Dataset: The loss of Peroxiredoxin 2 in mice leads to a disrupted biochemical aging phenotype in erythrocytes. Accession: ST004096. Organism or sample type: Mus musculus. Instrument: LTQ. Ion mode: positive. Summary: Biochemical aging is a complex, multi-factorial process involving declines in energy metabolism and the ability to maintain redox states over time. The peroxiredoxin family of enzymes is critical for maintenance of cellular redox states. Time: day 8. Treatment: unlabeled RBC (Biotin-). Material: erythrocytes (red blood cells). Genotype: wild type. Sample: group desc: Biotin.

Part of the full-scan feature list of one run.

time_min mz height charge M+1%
5.50 302.1 9.1e4 - -
5.51 842.6 1.5e5 1 58
5.51 303.3 8.3e4 - -
5.51 428.1 8.0e5 1 28
5.51 496.3 6.1e5 - -
5.51 454.1 4.1e5 1 22
5.51 518.3 2.6e5 - -
5.51 433.4 2.5e5 1 35
5.51 425.4 2.4e5 - -
5.51 812.5 2.3e5 - -
5.51 431.4 1.7e5 - -
5.51 420.3 1.6e5 1 43
5.51 826.6 1.2e5 - -
5.51 361.4 9.8e4 - -
5.51 472.2 9.0e4 - -
5.51 744.5 8.3e4 1 52
5.52 417.4 2.1e5 - -
5.53 102.2 3.5e5 - -
5.53 362.1 3.5e5 1 28
5.53 722.2 2.4e5 1 50
5.53 345.1 1.1e5 - -
5.53 367.3 1.0e5 - -
5.53 412.1 8.6e4 - -
5.54 522.4 3.1e5 1 34
5.54 530.2 1.6e6 1 29
5.54 544.3 6.1e5 1 35
5.54 834.6 4.8e5 1 48
5.54 663.4 4.1e5 1 50
5.54 480.2 3.4e5 1 28
5.54 552.3 2.9e5 1 19
5.54 856.5 2.2e5 1 55
5.54 804.5 1.3e5 - -
5.54 858.6 1.2e5 1 37
5.54 805.6 1.2e5 - -
5.54 648.4 1.1e5 1 40
5.54 332.3 1.1e5 - -
5.54 878.6 1.0e5 1 49
5.54 337.2 9.3e4 - -
5.54 413.3 8.6e4 - -
5.54 331.5 8.5e4 - -
